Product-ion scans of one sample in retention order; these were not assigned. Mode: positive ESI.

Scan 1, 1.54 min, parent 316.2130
216.1242 100; 197.0956 38; 159.0664 34
225.0906 21; 100.0501 18; 217.1270 14
102.0950 14; 143.0886 13; 160.0700 13
105.0381 11; 270.1494 11; 198.1045 11
286.9776 10; 217.9726 5

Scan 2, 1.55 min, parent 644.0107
644.0106 100; 602.0262 27; 274.9360 12
562.0805 9; 518.0145 9; 335.9409 9
404.8077 7; 543.0271 7; 410.9429 6
582.0069 6; 356.9939 6; 206.8915 5
305.8799 5; 551.9131 5; 477.9958 5
639.9744 4; 413.9958 4; 312.8380 4
604.0189 3

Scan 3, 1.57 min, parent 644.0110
644.0095 100; 602.0226 38; 382.7296 12
370.9620 11; 260.9925 10; 641.9923 9
640.9825 8; 326.8462 8; 405.3385 7
603.0430 7; 318.8845 7; 466.8258 6
583.0064 6; 606.6446 5; 639.9780 5
202.9174 5

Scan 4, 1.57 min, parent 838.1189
622.0400 100; 217.0967 22; 644.0129 20
623.0684 9; 145.0826 8; 144.0806 8
644.1118 8; 162.0191 7; 221.1042 7
214.0663 5; 653.1071 5; 563.1631 5
645.0226 5; 667.0923 5; 536.7177 5
621.8901 4; 705.9786 4; 624.1347 4
626.3311 4; 717.8428 4; 623.0197 4
427.9548 3

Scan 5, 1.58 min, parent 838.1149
622.0378 100; 217.0983 38; 644.0248 30
144.0826 13; 216.9250 10; 622.2408 10
165.9265 9; 563.4149 7; 524.5580 6
622.8867 5; 351.9571 5; 664.9508 5
621.8031 5; 401.0070 5; 702.0370 5
705.9684 5; 277.9626 4; 547.0308 4
622.0972 4; 623.0464 4; 679.9868 4
320.9509 4

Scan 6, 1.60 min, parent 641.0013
602.0327 100; 444.1265 34; 351.9935 32
501.9854 27; 598.4785 27; 448.2343 26
337.1123 22; 622.0068 20; 641.0023 20
472.8371 20; 372.2045 17; 604.9362 16
258.9445 15; 527.8145 15; 528.1593 14
604.0212 13; 159.1253 12

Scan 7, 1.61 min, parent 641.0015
602.0322 100; 518.0122 27; 603.0279 25
602.2387 24; 329.0053 21; 437.0672 16
619.9685 14; 250.8063 11; 563.8057 10
271.1578 10; 302.7464 10; 618.9766 10
621.8582 9; 341.9350 9; 639.1647 9
519.8777 8; 539.0052 8; 637.9769 8
582.0061 7

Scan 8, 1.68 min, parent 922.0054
922.0140 100; 297.1427 14; 644.0356 13
623.0383 10; 430.7733 9; 436.8159 9
288.9220 8; 301.1385 8; 776.9651 8
679.0720 7; 814.0045 7; 641.0598 7
415.1357 6; 272.8833 6; 562.9484 6
767.8900 5; 716.2225 4

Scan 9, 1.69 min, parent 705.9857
602.0255 100; 644.0174 37; 582.0177 17
227.9536 15; 603.0217 15; 685.9711 14
622.0087 14; 459.9971 13; 637.9679 13
282.9109 11; 686.9595 9; 538.0178 9
311.9483 9; 541.0337 9; 622.3214 9
657.9921 9; 455.9771 8; 644.9969 7
647.0266 7; 466.7472 7; 244.9939 7
671.6787 6

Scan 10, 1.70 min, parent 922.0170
922.0084 100; 340.8601 11; 579.0565 9
301.0878 8; 719.5276 8; 725.9916 7
609.0447 7; 645.0004 6; 301.1482 6
372.8047 6; 663.9575 6; 779.9388 6
510.9410 5; 302.1437 5; 789.9875 5
542.7158 5; 643.9988 4; 865.0630 4

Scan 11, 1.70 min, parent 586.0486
558.0173 100; 586.0438 26; 475.9854 17
175.0357 17; 266.9844 16; 487.2784 15
455.9768 15; 392.9697 14; 494.0118 13
318.9687 13; 253.0813 12; 289.9459 12
394.7785 11; 245.9411 10; 558.0880 10
411.1390 9; 559.0060 8; 348.8255 8
248.9754 7; 394.0665 7; 432.8966 6
476.1382 6

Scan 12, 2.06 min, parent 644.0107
644.0093 100; 602.0270 28; 583.0760 15
582.0259 13; 230.9677 13; 327.2354 12
428.9690 11; 295.0130 11; 395.0127 11
472.8477 11; 637.9728 10; 514.1763 10
434.0329 9; 249.9296 8; 453.0567 8
383.0095 8; 144.0636 8; 450.7920 8
517.9995 8; 604.0341 8; 467.9845 7
462.1723 7

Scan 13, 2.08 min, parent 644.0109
644.0076 100; 602.0043 26; 603.0253 10
540.0350 9; 439.0711 9; 354.7989 8
459.8430 8; 331.0555 7; 489.8163 7
502.0117 7; 328.9127 6; 393.9627 6
508.7614 6; 471.1934 5; 621.9821 5
206.9677 4; 433.1463 4; 339.2292 3

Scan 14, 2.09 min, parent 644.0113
644.0167 100; 602.0247 35; 413.9864 15
597.9446 14; 631.0100 12; 582.0267 10
625.0188 9; 360.8602 9; 464.7007 8
600.0208 8; 474.9971 8; 519.1663 8
483.1268 7; 619.8699 7; 414.9749 6
617.6835 6; 449.2147 6; 603.0739 5
393.9774 5; 519.0051 5; 641.9772 4
521.9874 4

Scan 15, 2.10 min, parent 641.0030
602.0222 100; 582.0125 20; 603.0081 20
637.9687 18; 604.0598 18; 485.8899 16
320.9944 15; 525.5421 14; 641.0068 14
619.6420 13; 630.9800 13; 433.9701 13
564.9275 12; 410.9313 12; 540.0340 11
584.1061 10; 272.9074 9; 541.0211 9
474.0102 8; 617.9724 8; 362.8757 7
411.0150 6

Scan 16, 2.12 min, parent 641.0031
602.0151 100; 541.0024 23; 603.0656 19
540.0085 19; 477.1447 18; 328.7680 15
485.0454 14; 576.8755 13; 359.2459 12
499.9996 12; 177.0509 12; 375.9634 10
582.0330 10; 554.2972 10; 582.3774 10
448.8275 10; 455.9761 9; 507.1551 9
396.9473 9; 545.2262 8; 500.8212 7
437.0015 6

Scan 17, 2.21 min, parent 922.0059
922.0001 100; 644.0172 27; 594.6907 15
364.9433 12; 321.0797 11; 635.6229 11
729.9088 10; 634.1479 10; 731.3008 10
622.0341 10; 565.8144 10; 431.0280 9
713.9655 9; 279.8604 9; 861.1255 8
562.9457 8; 696.9868 8; 907.7657 7
867.3130 4; 557.1325 4

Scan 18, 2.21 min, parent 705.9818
644.0098 100; 602.0129 59; 705.9767 45
398.8736 21; 394.0323 17; 603.0455 13
291.9751 13; 554.9172 13; 505.6891 13
637.9837 13; 352.0335 12; 393.9788 12
455.9914 12; 645.0044 12; 366.8999 12
685.9548 11; 638.9724 11; 390.8935 10
539.0234 10; 555.7536 10; 641.0181 9
582.0187 8

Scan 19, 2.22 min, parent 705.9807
644.0128 100; 602.0163 35; 685.9836 17
645.0521 15; 208.1024 14; 560.7820 13
662.5167 12; 558.0098 11; 514.8229 10
622.0205 9; 575.9645 9; 646.0245 8
453.4288 7; 582.0243 7; 688.0385 6
376.8627 6; 637.9512 5; 678.9959 5
586.0344 5; 544.0249 4

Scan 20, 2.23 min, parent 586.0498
558.0139 100; 586.0455 28; 455.9919 19
476.0079 19; 558.0686 17; 339.0315 17
494.0932 17; 389.4188 16; 279.0011 15
188.9156 15; 458.9647 14; 214.9923 13
393.9354 13; 290.0056 12; 559.0085 12
394.8062 11; 471.1689 10; 336.9835 9
254.9277 9; 272.9638 9; 274.9265 9
475.2076 9

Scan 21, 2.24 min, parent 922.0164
922.0163 100; 794.2530 39; 301.1463 19
300.1305 16; 738.9303 13; 819.7127 12
335.2131 11; 412.8143 11; 515.1516 11
644.0212 10; 791.0190 10; 455.2132 10
424.8791 10; 636.7555 10; 345.1050 10
812.8467 10; 472.9295 9; 495.7661 9
604.7778 8; 623.0547 8; 819.8441 8
685.9709 7

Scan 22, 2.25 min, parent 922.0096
922.0084 100; 644.0145 12; 681.9100 11
302.1008 11; 821.9880 11; 740.9077 10
259.9778 10; 597.0071 10; 822.9415 10
622.0262 9; 808.9860 9; 585.9056 9
534.6237 8; 449.8522 8; 730.9468 7
790.0126 7; 613.1238 6; 474.4704 6
781.0850 5; 603.0207 5

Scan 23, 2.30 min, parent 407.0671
215.0284 100; 216.0292 14; 217.0227 13
113.9590 6; 215.2466 6; 223.9590 6
133.0594 6; 341.2260 5; 214.9608 5
228.9171 4; 143.9864 4; 288.8741 3
330.0394 3; 217.1200 3

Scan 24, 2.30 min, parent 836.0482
215.0276 100; 217.0235 15; 216.0280 14
215.9575 3; 645.0111 3; 679.9974 2
789.9488 2; 150.0489 2; 483.0910 2
497.1714 2; 643.9961 2

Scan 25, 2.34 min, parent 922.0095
922.0076 100; 215.0295 32; 540.9756 16
686.6594 15; 678.1454 14; 696.3163 14
678.9599 13; 794.7837 11; 485.7895 11
626.8998 11; 340.8961 10; 470.7787 10
771.4534 9; 715.0237 9; 601.9968 8
812.1882 8; 623.8058 8; 625.0122 7
699.8012 7; 603.0123 6; 520.7273 6
577.1151 6

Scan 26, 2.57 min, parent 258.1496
119.0491 100; 213.0958 39; 214.0910 22
196.0855 11; 108.0673 10; 199.0889 8
185.1120 8; 137.0605 6; 199.9628 6
95.0433 6; 250.0861 6; 207.9424 6
120.0486 6; 256.2715 5; 164.7972 3

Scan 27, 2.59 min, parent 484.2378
107.0497 100; 206.1546 86; 100.1079 41
279.0922 34; 204.0459 23; 186.0330 14
187.0378 10; 107.0818 8; 114.0530 7
280.0894 7; 206.0431 7; 156.0129 7
108.0574 6; 178.8913 5; 290.8849 5
124.0838 5; 281.0984 5; 283.1591 5
229.1504 4; 207.1573 4; 206.1895 4
313.2048 4

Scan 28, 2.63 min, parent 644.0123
644.0078 100; 602.0171 28; 298.9859 11
540.0233 11; 623.1060 11; 599.9459 10
583.0131 10; 334.8929 9; 475.9249 9
457.0007 9; 200.0217 8; 386.2828 8
583.9215 8; 395.9731 8; 604.0505 8
174.1096 7; 637.9765 7; 601.3898 7
603.0273 7; 475.9832 7; 618.0686 6
101.0875 6

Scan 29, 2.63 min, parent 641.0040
602.0276 100; 564.7819 13; 622.0126 12
253.0751 11; 125.9904 11; 245.1292 11
323.0921 11; 194.9994 11; 355.1364 10
603.0233 10; 582.0253 10; 583.1149 10
230.1249 9; 362.1163 9; 523.1650 9
636.2543 9; 326.9655 8; 416.1364 8
504.1191 8; 537.9697 8; 597.9543 8
376.0267 7

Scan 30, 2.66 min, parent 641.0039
602.0161 100; 212.0994 18; 602.1458 17
332.9857 15; 508.7180 13; 235.1213 13
342.8764 13; 553.8742 12; 186.9583 12
454.0602 11; 509.0568 11; 637.9631 11
455.9918 11; 457.9826 11; 483.0312 11
382.0929 10; 603.0352 10; 451.9989 10
578.3185 10; 313.1963 9; 562.0191 9
582.0088 9

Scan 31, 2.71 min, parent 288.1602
225.0913 100; 226.0959 20; 197.0963 18
179.0850 6; 182.0686 5; 243.0977 4
169.1034 4; 181.0621 3; 154.0782 3
210.0707 3; 183.0780 2; 227.0993 2

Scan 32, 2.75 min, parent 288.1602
225.0921 100; 226.0940 20; 197.0976 18
119.0510 17; 154.0784 11; 113.0729 7
169.0953 6; 137.0567 5; 107.0740 5
261.1453 4; 157.0737 4; 128.0627 4
120.0509 4; 149.1310 3; 243.1002 3
213.1658 3; 112.1160 3; 225.0629 3
210.0668 3; 221.1128 3; 169.0650 3
286.2450 3

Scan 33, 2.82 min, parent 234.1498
135.0439 100; 119.0503 59; 107.0490 13
136.0484 12; 137.0621 7; 218.1594 6
135.0792 5; 218.2595 5; 155.0696 5
152.0377 4; 232.1131 4; 151.0303 3
149.9438 3

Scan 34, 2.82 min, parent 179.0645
179.0635 100; 136.0246 65; 164.0395 45
135.0157 25; 166.0446 15; 163.0276 9
162.0002 6; 165.0499 5; 105.0671 5
134.0142 5; 135.9968 5; 108.0039 5
121.0306 5; 109.0095 4; 123.0319 4
111.0278 3; 177.0429 3; 163.1984 2
162.0958 2

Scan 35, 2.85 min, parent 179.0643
179.0660 100; 136.0222 61; 164.0421 29
135.0150 21; 165.0425 9; 163.0327 7
164.0072 6; 150.0021 4; 137.0296 4
164.0876 3; 123.0180 3; 169.0455 3
177.0478 3; 157.9689 3; 136.0776 2
108.0062 2; 166.0372 2; 138.0182 2
135.0419 2; 110.0140 1

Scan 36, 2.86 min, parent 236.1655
119.0504 100; 135.0434 28; 218.1554 11
179.1270 7; 120.0505 7; 98.0948 5
172.9126 5; 142.0791 4; 137.0580 4
136.0426 4; 114.9424 3; 136.0781 3
138.0580 3; 219.1622 3

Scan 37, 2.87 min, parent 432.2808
133.0876 100; 177.1126 30; 415.2422 29
134.0957 18; 265.1642 10; 212.1426 10
221.1458 10; 110.0684 9; 103.0340 9
125.0611 9; 131.0113 9; 176.9495 9
168.0888 8; 320.0805 8; 371.2187 8
135.0122 7; 326.9116 7; 239.1482 7
249.0619 6; 248.0852 6; 341.1608 6
175.0919 6

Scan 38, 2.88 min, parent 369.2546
225.0922 100; 197.0963 79; 270.1504 46
324.1980 34; 169.1031 24; 271.1526 15
179.0868 11; 226.0958 11; 198.0999 9
207.0821 7; 225.0451 6; 167.0816 6
210.0661 5; 274.9670 3; 178.0714 3
168.0635 3; 249.9754 3; 171.0847 3
165.1089 3; 247.1564 3; 325.2072 3
182.9669 3

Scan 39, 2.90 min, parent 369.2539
225.0926 100; 197.0967 59; 270.1502 42
169.1011 27; 324.1986 21; 226.0944 18
198.0983 12; 271.1524 7; 170.1083 7
179.0873 6; 325.2012 6; 227.1051 5
98.0948 5; 210.0677 5; 182.0769 4
154.0748 3; 167.0875 3; 207.0801 3
197.1442 3; 180.0872 3; 164.1121 3
326.1943 2

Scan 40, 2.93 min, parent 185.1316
182.0745 100; 154.0792 43; 181.0691 34
169.1039 31; 179.0859 30; 143.0827 26
158.0720 21; 153.0751 17; 183.0892 17
181.1018 15; 152.0603 14; 162.9112 14
97.9660 13; 113.9741 13; 111.0770 12
157.1098 11; 108.0507 11; 155.0863 11
172.0804 11; 167.0878 10; 145.0650 10
167.0615 10

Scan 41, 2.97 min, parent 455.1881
239.0908 100; 206.1566 15; 116.0726 12
240.1064 11; 238.0819 9; 107.0403 9
181.0921 9; 165.0583 7; 234.9887 7
238.1249 7; 107.0574 7; 181.1198 7
216.1365 7; 336.9250 7; 258.1494 6
319.0416 6; 242.1101 6; 396.1526 5
337.1144 5; 453.1439 5; 259.1372 3
238.9614 2

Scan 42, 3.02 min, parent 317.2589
218.1563 100; 119.0491 20; 219.1586 13
188.0818 7; 99.1005 4; 119.0758 4
197.1007 4; 237.0927 3; 215.1378 3
255.2230 3; 138.0594 3; 159.1202 3
225.0909 3; 155.0887 3; 253.0823 3
98.1006 3; 199.9875 3; 198.0956 2
179.1116 2; 200.1355 2; 128.9813 2
178.9879 2

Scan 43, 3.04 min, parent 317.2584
218.1559 100; 119.0495 29; 219.1576 13
136.0780 7; 225.0943 5; 120.0522 5
255.1003 4; 270.0789 4; 239.0754 3
185.1211 3; 265.1676 3; 138.0959 3
200.1454 3; 173.1308 3; 155.0266 3
98.0679 3; 128.0640 3; 218.1175 3
181.0592 3; 172.0686 3; 220.1461 3
270.1506 2

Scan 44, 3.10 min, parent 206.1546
107.0506 100; 197.0941 24; 108.0516 19
167.0843 15; 181.1142 13; 120.9440 12
182.0512 8; 144.0901 8; 181.0610 7
169.0997 7; 161.0365 6; 169.0844 6
173.1203 5; 116.9737 5; 204.1765 4

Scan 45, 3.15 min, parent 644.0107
644.0125 100; 602.0297 80; 637.9629 22
603.0283 20; 334.9591 17; 456.9990 16
218.1466 14; 304.0340 13; 216.1302 13
518.0016 12; 604.0515 12; 400.9323 12
140.0666 10; 434.7808 10; 298.2013 10
505.1335 9; 638.9783 9; 251.9892 8
370.8208 8; 479.0797 8; 399.1927 8
363.2080 8

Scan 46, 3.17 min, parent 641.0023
602.0242 100; 640.9998 45; 539.9818 19
603.0360 16; 264.1586 12; 515.9908 11
144.1043 9; 514.1254 9; 125.1090 9
412.8185 9; 478.9348 9; 520.0272 9
560.0472 8; 637.9771 8; 377.9389 8
562.9432 7; 439.8645 7; 557.1058 7
604.0172 7; 417.1554 7; 361.8960 7
538.0204 7

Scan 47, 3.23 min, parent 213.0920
119.0506 100; 120.0560 41; 130.0645 17
137.0993 17; 137.0626 17; 179.0974 16
167.0799 15; 152.0653 15; 195.0903 15
120.0834 14; 131.0236 13; 140.1394 13
211.0803 13; 181.0601 11; 182.0814 10
157.0608 10; 158.0627 9; 166.0636 9
191.0261 9; 169.0660 5; 191.1288 4

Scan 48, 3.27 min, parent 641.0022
602.0225 100; 540.0143 37; 582.0175 28
265.1121 24; 603.0290 22; 100.9493 18
342.1037 17; 393.8769 17; 622.0354 17
492.2231 16; 445.1738 14; 298.9848 14
397.0666 14; 487.2151 14; 320.9904 14
229.2033 13; 560.9460 13; 355.0138 13
413.9702 12; 300.9936 11; 310.2045 11
520.9490 11

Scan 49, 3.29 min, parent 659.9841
657.3701 100; 658.3678 37; 602.0182 16
503.7616 5; 659.9835 5; 584.0743 5
216.0650 4; 293.0128 4; 241.0817 4
451.2493 4; 622.1536 4; 271.9311 4
519.0010 4; 167.0142 4; 375.9648 4
619.9006 4; 508.1084 3; 561.9958 3
365.1490 3; 427.0443 3; 457.8432 3
639.9916 3

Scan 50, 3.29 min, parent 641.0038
602.0107 100; 311.0581 25; 481.9496 22
499.9654 21; 273.0786 21; 603.0204 20
317.1045 18; 123.0678 16; 380.9001 16
402.1628 15; 328.9785 15; 441.0128 15
582.0035 14; 330.2001 14; 364.0472 14
580.9951 13; 274.9281 13; 330.8813 12
405.1319 12; 457.9150 12; 524.8032 12
560.8406 11

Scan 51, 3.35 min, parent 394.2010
225.0929 100; 237.0909 87; 209.0994 47
331.1346 47; 197.0967 35; 238.0942 20
166.0737 13; 207.0756 11; 181.0994 11
218.1573 11; 169.1040 10; 211.0707 9
226.0945 9; 332.1338 9; 181.0670 8
227.1010 8; 183.0773 8; 313.1246 7
156.0604 7; 208.0847 7; 170.0988 7
267.1974 6

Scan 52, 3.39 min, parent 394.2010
331.1334 100; 313.1239 55; 225.0916 26
107.0495 26; 332.1299 22; 237.0947 17
197.0959 16; 209.0995 13; 394.1953 11
189.0015 10; 314.1278 8; 179.9940 8
218.1537 6; 226.0891 6; 152.0173 6
270.1461 6; 157.1105 5; 269.0288 5
196.0877 5; 271.1111 5; 119.0450 5
189.1018 5

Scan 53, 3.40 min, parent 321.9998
189.0014 100; 198.0052 56; 170.9915 36
152.0199 33; 207.9741 32; 172.9914 29
190.0917 20; 195.0794 17; 244.0010 17
197.0987 17; 100.1184 16; 189.9677 16
170.2080 16; 263.2022 15; 189.0809 14
245.0298 14; 207.0548 13; 172.1210 13
234.1538 13; 188.8287 13; 130.0720 12
256.0056 12

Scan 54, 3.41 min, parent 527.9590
225.9871 100; 207.9756 91; 243.9933 90
189.9683 77; 261.9587 72; 340.9764 43
358.9831 38; 225.9433 35; 208.9763 30
243.9515 27; 279.9688 23; 342.9835 21
280.9715 20; 359.9821 20; 281.9693 19
227.9841 19; 313.2102 17; 227.0602 17
190.9576 16; 263.9559 16; 383.1372 15
229.0679 15

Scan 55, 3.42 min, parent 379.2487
133.0871 100; 124.0752 25; 207.9722 21
361.1722 21; 218.1038 17; 155.1053 17
131.0702 16; 337.1746 15; 208.9861 15
105.0722 14; 127.0788 14; 262.1337 14
179.1171 13; 223.0853 13; 177.1076 13
145.0134 12; 189.9627 12; 337.6713 11
195.1198 11; 200.1011 11; 340.9869 11
221.1435 10

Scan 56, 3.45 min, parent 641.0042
602.0287 100; 603.0197 29; 582.0126 25
213.1231 24; 301.8977 20; 641.0050 20
384.8621 19; 307.1179 18; 364.1143 18
498.0056 18; 523.2964 17; 395.1885 16
415.9440 16; 376.2086 16; 511.9507 16
462.9447 14; 164.9378 14; 518.0092 13
540.8785 13; 601.8877 13; 244.1723 12
457.9876 12

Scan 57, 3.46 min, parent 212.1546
197.0965 100; 179.0814 46; 100.1113 43
101.1210 40; 154.0951 38; 125.9819 36
158.0778 35; 119.0726 34; 169.0434 31
169.1091 28; 197.1973 26; 129.0740 26
193.0154 26; 153.0714 25; 121.0336 24
197.1354 23; 198.0980 22; 148.0271 22
175.0101 22; 171.0809 20; 128.0592 19
207.0755 17

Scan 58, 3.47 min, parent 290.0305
165.9778 100; 183.9892 78; 107.0510 48
167.9764 16; 166.9816 10; 184.9882 7
164.1089 5; 119.0490 4; 106.0977 4
183.9457 4; 166.0129 4; 185.9764 3
108.0359 3; 117.0584 3; 238.0941 3
197.0936 3; 264.0620 3; 143.1198 3
126.0541 3; 177.1207 3; 231.1658 2
144.0627 2

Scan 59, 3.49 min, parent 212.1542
197.0977 100; 182.0736 76; 179.0868 56
167.0866 43; 154.0763 30; 178.0568 24
131.9294 24; 169.0983 23; 153.0692 20
146.0719 18; 156.0807 18; 156.0934 17
207.0806 17; 167.1174 16; 198.0849 16
196.1636 15; 178.0819 15; 172.0905 15
180.0897 15; 173.0594 15; 121.0328 14
179.0546 14

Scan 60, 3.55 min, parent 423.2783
324.1987 100; 225.0892 42; 325.1984 39
226.0950 12; 343.1329 9; 177.1157 7
133.0855 6; 361.1467 6; 221.1382 6
237.0948 5; 282.1509 5; 197.0975 5
218.1469 5; 336.1920 5; 213.0925 4
295.0744 4; 355.0638 4; 211.0742 4
331.1360 4; 207.1136 3; 242.1157 3
98.1001 3

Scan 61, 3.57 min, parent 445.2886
133.0873 100; 177.1180 30; 102.0682 27
131.0738 17; 166.1259 16; 134.0889 15
213.0889 14; 233.0820 13; 116.0829 10
284.1459 10; 130.0762 9; 435.2227 9
428.2598 9; 195.1233 8; 265.1599 8
401.2415 8; 146.0949 8; 211.1474 8
228.1051 8; 305.0770 8; 102.0914 7
113.0572 7

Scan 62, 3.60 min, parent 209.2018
209.2016 100; 127.1231 27; 128.1244 4
178.0866 4; 107.0544 4; 144.0531 3
179.9962 3; 166.1185 3; 184.0871 2
127.1636 2; 156.0643 2; 138.9727 2
157.0248 2; 171.0802 2; 132.0788 2
197.0603 2; 179.0993 2; 197.0924 1
148.0222 1

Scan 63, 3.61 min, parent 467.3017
133.0864 100; 177.1145 47; 213.0930 36
221.1423 32; 185.0991 21; 131.0728 21
133.1089 17; 443.2705 14; 353.2218 13
353.0991 13; 166.1025 13; 235.1371 11
283.1771 11; 419.2227 11; 139.0084 11
139.0795 11; 175.1640 10; 286.1653 10
146.0925 10; 199.1245 10; 315.0705 10
141.9591 9

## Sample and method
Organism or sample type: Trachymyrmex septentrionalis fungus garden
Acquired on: maXis
Material: fungus garden
Extract: DCM:MeOH 2:1
Method: C18 UHPLC, maXis Q-TOF ESI
Data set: 20180213 NSF FGA metadata MassIVE
Keywords: Fungus-growing Ants, Trachymyrmex septentrionalis
